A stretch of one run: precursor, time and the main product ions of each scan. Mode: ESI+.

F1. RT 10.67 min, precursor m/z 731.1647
[
389.2512	2.2
447.2932	1.6
504.8314	1.5
682.1290	5.0
682.4642	5.7
682.8032	5.3
683.1329	2.2
711.8121	1.7
712.1494	1.8
731.1664	100.0
]

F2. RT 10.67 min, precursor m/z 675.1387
[
373.2399	68.6
375.2394	67.2
402.2599	83.0
409.2652	100.0
431.2767	93.0
433.2801	76.0
438.2878	86.5
460.3018	73.6
467.3100	63.3
489.8243	68.4
]

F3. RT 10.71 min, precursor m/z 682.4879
[
375.2473	0.7
389.2657	1.0
431.2952	0.8
433.2898	0.7
438.3055	0.7
447.3073	1.0
460.3184	0.8
505.3516	0.8
679.4862	0.8
682.4882	100.0
]

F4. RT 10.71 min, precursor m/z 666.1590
[
389.2621	100.0
409.2799	73.2
438.3033	83.0
447.3093	81.6
467.3270	57.5
496.3441	57.3
505.3527	68.4
525.3666	48.8
563.3947	97.1
621.4404	50.1
]

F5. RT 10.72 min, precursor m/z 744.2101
[
175.1408	53.9
410.2693	56.8
467.3254	63.7
468.8177	56.9
505.3452	58.5
584.3969	61.1
697.1565	75.6
737.5210	56.3
740.5143	100.0
740.8531	80.2
]

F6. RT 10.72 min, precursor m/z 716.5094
[
117.0947	2.5
175.1376	2.6
186.1350	2.7
667.4811	6.0
667.8093	6.2
668.1445	9.5
668.4772	4.4
668.8166	3.2
697.1663	2.4
716.5104	100.0
]

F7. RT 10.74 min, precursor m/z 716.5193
[
389.2710	1.7
438.3085	1.2
447.3124	1.9
667.4826	4.4
667.8161	5.0
668.1506	5.9
668.4847	2.5
668.8258	1.3
679.4930	1.2
716.5190	100.0
]

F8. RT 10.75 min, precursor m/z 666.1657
[
380.2625	72.8
389.2679	71.2
409.2858	56.6
438.3062	93.4
447.3135	100.0
467.3292	67.9
496.3500	63.3
505.3578	81.7
563.4003	67.6
621.4468	60.5
]

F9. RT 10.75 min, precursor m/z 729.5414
[
409.2826	49.1
446.3033	53.0
446.8062	40.5
467.3271	42.9
475.3272	47.3
682.1587	100.0
682.4913	94.6
682.8282	64.4
683.1631	45.3
726.1776	42.5
]

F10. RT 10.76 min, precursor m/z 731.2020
[
402.2824	1.1
446.3102	1.4
447.3188	1.1
504.8519	1.0
533.3790	1.1
667.4873	0.9
682.1682	1.0
682.5020	2.0
682.8351	1.5
731.2024	100.0
]

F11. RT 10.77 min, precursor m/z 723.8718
[
388.2618	25.5
467.3330	32.4
504.3545	27.8
525.3716	25.7
667.4883	65.1
667.8259	100.0
668.1607	62.7
668.4916	29.3
682.1659	46.3
682.4956	37.9
]

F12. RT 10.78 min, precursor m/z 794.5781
[
667.8310	4.9
686.4906	4.1
716.1907	3.8
731.1971	4.9
731.5343	3.6
745.5381	6.0
745.8701	3.3
746.2083	6.5
746.5411	4.1
794.5778	100.0
]

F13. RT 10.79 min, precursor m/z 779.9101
[
667.4955	6.7
667.8275	8.3
668.1616	5.8
716.1983	6.0
716.5319	5.0
730.8752	9.5
731.2071	13.2
731.5463	11.5
731.8700	4.7
779.9095	100.0
]

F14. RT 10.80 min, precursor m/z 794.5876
[
512.3536	4.7
667.8212	6.7
668.1629	4.4
682.8453	3.1
701.8586	4.6
716.5269	5.4
731.5350	3.5
745.8864	5.1
746.2207	3.4
794.5876	100.0
]

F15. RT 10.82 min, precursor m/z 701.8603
[
117.0988	2.1
402.2888	2.1
447.3213	2.4
460.3305	1.7
505.3714	2.2
621.4584	1.8
682.1838	1.8
682.5087	3.8
682.8392	3.1
701.8609	100.0
]

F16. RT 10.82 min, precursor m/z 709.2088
[
117.0987	35.2
419.2900	35.8
424.3000	41.2
431.3174	37.6
438.3201	32.2
453.8310	30.8
482.3487	37.1
667.4995	100.0
667.8331	80.4
668.1707	44.6
]

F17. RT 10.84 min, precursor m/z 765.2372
[
438.3140	3.9
533.8859	2.9
667.4927	2.5
701.5226	2.5
716.1981	13.7
716.5375	16.5
716.8682	12.9
717.2035	8.5
717.5341	4.9
765.2375	100.0
]

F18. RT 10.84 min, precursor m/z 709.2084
[
395.2802	38.9
424.3021	37.1
438.3158	37.4
453.3201	50.1
477.3368	36.3
482.3441	36.9
511.3717	47.0
667.4971	100.0
667.8362	69.9
687.1812	38.5
]

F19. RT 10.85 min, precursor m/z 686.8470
[
389.2728	3.6
667.4975	23.7
667.8331	23.8
668.1666	10.1
668.5061	3.5
671.2396	3.8
679.5146	3.5
683.1879	4.2
683.5107	4.9
686.8489	100.0
]

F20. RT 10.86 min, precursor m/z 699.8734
[
373.2657	49.1
389.2760	68.9
402.2870	49.7
438.3202	100.0
447.3218	55.1
607.4487	56.0
621.4657	47.8
696.5049	56.1
696.8487	59.2
697.0013	68.9
]

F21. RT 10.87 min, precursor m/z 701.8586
[
373.2620	1.6
375.2625	1.2
402.2830	1.2
433.3079	0.9
447.3241	1.0
459.3240	0.9
467.3403	1.1
489.3520	1.0
496.3584	1.2
701.8591	100.0
]

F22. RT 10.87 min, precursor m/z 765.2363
[
389.2790	1.6
447.3227	1.4
482.3442	1.4
496.3550	1.7
716.1973	4.1
716.5320	5.9
716.8669	5.8
717.2058	2.8
717.5327	1.7
765.2361	100.0
]

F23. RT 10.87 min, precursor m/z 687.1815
[
117.0965	2.3
351.2502	2.2
380.2715	2.6
505.3647	2.4
621.4613	2.7
667.4972	6.3
667.8339	5.7
668.1700	4.0
679.5023	2.2
687.1812	100.0
]

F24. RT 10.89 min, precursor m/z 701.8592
[
389.2766	0.8
402.2861	1.2
431.3071	1.1
447.3235	1.0
460.3298	1.0
467.3394	1.0
489.3480	1.1
505.3651	0.7
679.5020	0.9
701.8599	100.0
]

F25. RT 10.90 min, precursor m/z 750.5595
[
186.1367	1.7
409.2917	1.6
475.3393	2.3
686.8461	1.6
701.5242	4.4
701.8593	6.5
702.1900	7.5
702.5310	4.5
702.8611	2.3
750.5607	100.0
]

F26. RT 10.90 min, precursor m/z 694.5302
[
373.2618	62.1
402.2834	100.0
409.2945	67.9
409.7946	45.9
431.3056	82.8
433.3052	47.9
447.3229	61.0
460.3312	94.0
467.3406	59.4
505.3677	44.5
]

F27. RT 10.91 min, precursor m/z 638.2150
[
99.0875	10.6
163.0158	9.8
397.2673	9.7
467.3365	12.0
476.8362	18.0
477.3312	11.9
494.0141	10.5
518.9008	10.2
547.4509	10.9
638.2169	100.0
]

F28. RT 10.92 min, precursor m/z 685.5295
[
351.2501	73.7
380.2711	73.6
389.2771	97.4
409.2938	96.9
438.3173	89.5
447.3227	95.7
467.3393	73.3
496.3610	83.8
505.3666	96.1
679.5022	100.0
]

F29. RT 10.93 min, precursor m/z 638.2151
[
87.0493	9.1
381.2624	9.2
427.9235	8.9
433.3154	8.5
497.3529	11.0
505.3671	15.7
615.9876	10.8
635.4658	10.4
636.4625	11.0
638.2173	100.0
]

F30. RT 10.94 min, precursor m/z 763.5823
[
117.0976	58.5
467.3379	63.5
505.3680	57.2
525.3889	64.9
555.8977	75.7
687.1897	60.0
716.1981	100.0
716.5355	85.6
716.8704	67.1
760.5668	78.5
]

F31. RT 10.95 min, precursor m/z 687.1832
[
389.2762	1.2
409.2946	1.3
438.3159	1.7
447.3206	2.2
467.3397	1.7
496.3644	1.4
505.3693	1.2
621.4547	1.1
685.4950	1.0
687.1838	100.0
]

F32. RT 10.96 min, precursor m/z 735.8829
[
424.2983	2.4
679.5081	2.1
686.8477	11.0
687.1807	11.2
687.5172	9.1
687.8511	5.9
688.1758	3.2
716.5417	2.2
733.5496	1.9
735.8843	100.0
]

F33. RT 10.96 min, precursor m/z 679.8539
[
117.0980	56.5
351.2482	56.2
380.2719	54.7
389.2772	81.5
409.2922	80.9
409.7947	52.0
438.3157	100.0
447.3234	86.4
467.3400	84.6
496.3629	66.0
]

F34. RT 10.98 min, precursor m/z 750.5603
[
117.0979	1.1
446.3134	1.5
475.3384	1.4
505.3666	1.7
686.8463	1.9
701.5209	2.1
701.8593	2.3
702.1935	2.9
702.5234	3.1
750.5616	100.0
]

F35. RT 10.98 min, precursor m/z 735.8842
[
409.2889	1.4
419.2886	1.5
453.3234	2.7
679.5138	1.5
686.8474	5.9
687.1804	7.4
687.5172	8.0
687.8522	3.5
688.1899	1.6
735.8837	100.0
]

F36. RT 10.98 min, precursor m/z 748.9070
[
409.2932	33.3
475.3402	40.7
496.3578	36.2
504.3588	36.4
533.3790	32.4
701.5256	94.6
701.8596	100.0
702.1924	79.7
702.5265	45.6
745.5549	43.0
]

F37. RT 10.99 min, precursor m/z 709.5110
[
686.8451	70.3
687.1805	100.0
687.2637	4.4
687.5160	57.7
687.8529	20.2
688.1862	7.4
688.5173	6.0
705.8611	4.9
707.5254	7.6
707.7651	5.2
]

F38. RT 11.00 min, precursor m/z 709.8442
[
686.8458	77.2
687.1812	100.0
687.5135	68.4
687.8454	27.4
688.1802	13.3
688.5187	6.9
706.1917	7.5
706.5254	6.2
707.7646	9.6
708.0126	8.8
]

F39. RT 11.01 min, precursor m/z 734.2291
[
424.2981	11.4
447.3233	14.8
467.3366	10.8
525.3831	14.6
686.8434	82.6
687.1801	100.0
687.5159	70.1
687.8475	24.7
688.1855	11.4
731.2216	12.0
]

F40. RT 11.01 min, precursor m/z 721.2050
[
117.0986	5.0
685.9920	7.4
701.5187	31.2
701.8534	21.2
702.1912	12.7
702.5317	7.6
702.8684	6.3
718.7878	5.9
719.0292	7.2
721.2038	100.0
]

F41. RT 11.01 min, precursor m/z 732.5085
[
117.0978	11.3
424.2979	16.0
438.3201	16.5
447.3221	11.4
482.3453	13.6
482.8431	12.8
686.8474	96.4
687.1807	100.0
687.5156	54.8
687.8512	28.8
]

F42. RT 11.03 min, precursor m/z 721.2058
[
115.0831	2.3
409.2863	2.5
460.3278	3.3
489.3516	2.5
701.5204	9.1
701.8539	10.5
702.1934	10.1
702.5180	3.3
719.2793	2.6
721.2051	100.0
]

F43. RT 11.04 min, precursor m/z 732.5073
[
361.2454	13.5
395.2744	21.3
409.2932	19.8
424.2982	14.6
447.3225	13.3
686.8457	80.1
687.1807	100.0
687.5110	63.4
687.8491	28.3
730.5289	19.6
]

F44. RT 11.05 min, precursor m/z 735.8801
[
380.2693	1.2
389.2739	1.3
482.3416	1.1
554.4073	1.2
569.4128	1.1
686.8431	3.4
687.1795	4.0
687.5085	5.4
687.8492	2.2
735.8804	100.0
]

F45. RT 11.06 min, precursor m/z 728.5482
[
117.0962	26.0
395.7729	29.6
424.2986	44.9
482.3438	38.0
540.3920	25.9
686.8421	100.0
687.1741	82.7
687.5093	29.3
706.1860	29.2
706.5281	28.9
]

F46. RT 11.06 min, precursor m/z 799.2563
[
686.8453	12.5
687.1798	9.4
687.5183	16.6
735.5385	5.9
736.2204	4.9
750.2192	5.3
750.5571	15.3
750.8881	15.9
751.2351	5.6
799.2584	100.0
]

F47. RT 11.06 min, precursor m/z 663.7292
[
175.1517	8.1
380.2661	11.2
417.2836	9.0
432.3046	8.3
467.3236	8.1
497.3586	9.9
525.3895	8.4
533.3591	12.7
555.3845	10.4
663.7302	100.0
]

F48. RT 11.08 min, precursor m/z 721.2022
[
389.2775	1.9
402.2793	1.3
409.2907	1.2
431.3088	1.4
438.3120	1.4
447.3149	1.3
607.4290	1.1
679.4960	1.5
701.5218	1.6
721.2025	100.0
]

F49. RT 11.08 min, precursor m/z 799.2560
[
540.3813	3.5
686.8442	7.1
687.1768	7.1
687.5089	5.9
687.8447	4.1
720.8691	5.7
735.8793	4.0
750.5526	6.5
750.8938	5.3
799.2545	100.0
]

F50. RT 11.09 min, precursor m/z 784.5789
[
438.3009	3.4
686.8362	3.4
687.1843	3.4
721.1911	3.9
735.5462	12.2
735.8783	18.7
736.2078	21.3
736.5446	10.2
736.8791	5.2
784.5803	100.0
]

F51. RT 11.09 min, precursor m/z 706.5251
[
115.0853	2.4
117.0997	3.6
409.2942	3.2
621.4536	2.5
686.8427	19.9
687.1764	15.9
687.5084	9.3
687.8479	3.5
688.1759	2.3
706.5256	100.0
]

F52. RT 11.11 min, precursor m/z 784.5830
[
447.3219	2.8
554.8934	2.2
706.5213	2.2
720.8696	3.6
735.5417	9.5
735.8834	14.4
736.2141	13.8
736.3023	2.3
736.5522	4.9
784.5837	100.0
]

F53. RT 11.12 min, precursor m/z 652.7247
[
367.2373	6.7
390.2482	6.7
411.9735	7.5
504.8610	6.5
540.3914	7.2
547.3842	7.8
599.9411	7.1
634.9532	7.4
650.6434	6.6
652.7249	100.0
]

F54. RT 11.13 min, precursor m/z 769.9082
[
505.3640	2.6
706.5349	3.2
720.8676	9.1
721.2057	16.8
721.5412	11.7
721.8751	6.8
722.2048	3.3
750.2304	3.1
750.5625	3.9
769.9073	100.0
]

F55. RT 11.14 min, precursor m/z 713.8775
[
409.2934	72.9
409.7956	56.4
431.8078	60.1
438.3137	100.0
489.3491	55.8
547.4012	94.5
687.5153	54.6
711.0082	60.3
711.2723	63.5
711.5148	81.1
]

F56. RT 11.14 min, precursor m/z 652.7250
[
409.2935	5.8
419.2819	6.4
432.8105	5.4
482.3521	5.9
511.8583	5.8
562.4034	6.6
599.4380	5.7
612.4792	5.4
628.4490	6.4
652.7269	100.0
]

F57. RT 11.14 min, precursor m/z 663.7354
[
158.9754	11.8
409.2984	16.1
433.3002	9.9
451.3010	9.9
476.3151	14.2
489.3532	15.0
491.3392	10.2
584.4171	12.3
661.6698	10.6
663.7338	100.0
]

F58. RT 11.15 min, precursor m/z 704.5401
[
380.2704	48.8
389.2778	62.2
409.2949	46.8
438.3161	100.0
447.3213	59.8
467.3383	62.5
496.3630	54.3
563.4122	60.8
702.1913	58.2
702.5271	58.3
]

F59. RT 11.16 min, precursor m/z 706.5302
[
389.2773	1.4
438.3149	1.6
438.8213	1.3
447.3230	1.8
467.3368	1.4
496.3601	1.5
505.3676	1.4
621.4639	1.4
679.5041	1.7
706.5304	100.0
]

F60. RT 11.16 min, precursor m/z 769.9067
[
438.3192	2.2
504.3582	2.7
554.4067	2.2
706.5259	2.5
720.8688	8.0
721.2064	12.8
721.5394	10.2
721.8826	3.3
722.1990	4.0
769.9077	100.0
]

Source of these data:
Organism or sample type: Mus musculus
Acquired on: maXis
Treatment: pHMO in drinking water
Time: day after treatment: d14
Treatment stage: Post-treatment
Method: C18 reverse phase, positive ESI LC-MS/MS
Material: feces
MassIVE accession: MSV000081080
